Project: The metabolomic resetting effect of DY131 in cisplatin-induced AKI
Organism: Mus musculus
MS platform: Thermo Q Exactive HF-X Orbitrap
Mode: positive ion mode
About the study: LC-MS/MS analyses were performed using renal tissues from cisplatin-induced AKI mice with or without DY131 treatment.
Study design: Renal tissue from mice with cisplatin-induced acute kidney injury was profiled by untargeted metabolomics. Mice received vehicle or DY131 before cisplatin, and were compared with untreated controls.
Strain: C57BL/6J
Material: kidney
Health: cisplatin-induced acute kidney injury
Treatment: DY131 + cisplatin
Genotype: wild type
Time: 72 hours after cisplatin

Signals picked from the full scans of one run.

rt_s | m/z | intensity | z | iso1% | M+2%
449 | 370.1 | 1.5e5 | - | - | -
449 | 281.1 | 3.4e4 | - | - | -
449 | 198.0 | 2.2e4 | - | - | -
450 | 282.1 | 1.7e5 | - | - | -
450 | 426.0 | 1.7e5 | - | - | -
450 | 255.1 | 1.7e5 | - | - | -
450 | 264.0 | 1.2e5 | - | - | -
450 | 468.1 | 1.1e5 | - | - | -
450 | 317.2 | 7.5e4 | - | - | -
450 | 269.1 | 6.0e4 | - | - | -
450 | 380.1 | 3.4e4 | - | - | -
450 | 203.1 | 2.8e4 | - | - | -
450 | 384.1 | 1.9e4 | - | - | -
451 | 346.2 | 1.1e5 | - | - | -
451 | 191.1 | 1.0e5 | - | - | -
451 | 298.1 | 7.4e4 | - | - | -
451 | 161.0 | 3.1e4 | - | - | -
452 | 178.0 | 7.3e4 | - | - | -
452 | 358.2 | 3.3e4 | - | - | -
452 | 381.1 | 3.3e4 | - | - | -
452 | 197.1 | 2.3e4 | - | - | -
452 | 395.2 | 2.0e4 | - | - | -
453 | 208.2 | 2.5e5 | 1 | 17 | -
453 | 214.0 | 9.2e4 | - | - | -
453 | 292.0 | 7.5e4 | 1 | 30 | -
453 | 367.0 | 7.3e4 | - | - | -
453 | 429.0 | 6.6e4 | - | - | -
453 | 328.1 | 6.4e4 | - | - | -
453 | 200.1 | 3.1e4 | - | - | -
453 | 201.0 | 2.3e4 | - | - | -
453 | 304.1 | 2.1e4 | - | - | -
453 | 307.1 | 1.8e4 | - | - | -
454 | 96.0 | 2.6e5 | - | - | -
454 | 288.3 | 2.2e5 | 1 | 20 | -
454 | 126.1 | 2.0e5 | - | - | -
454 | 168.1 | 1.8e5 | - | - | -
454 | 257.0 | 1.7e5 | - | - | -
454 | 190.0 | 1.1e5 | - | - | -
454 | 251.0 | 1.0e5 | - | - | -
454 | 630.1 | 9.5e4 | - | - | -
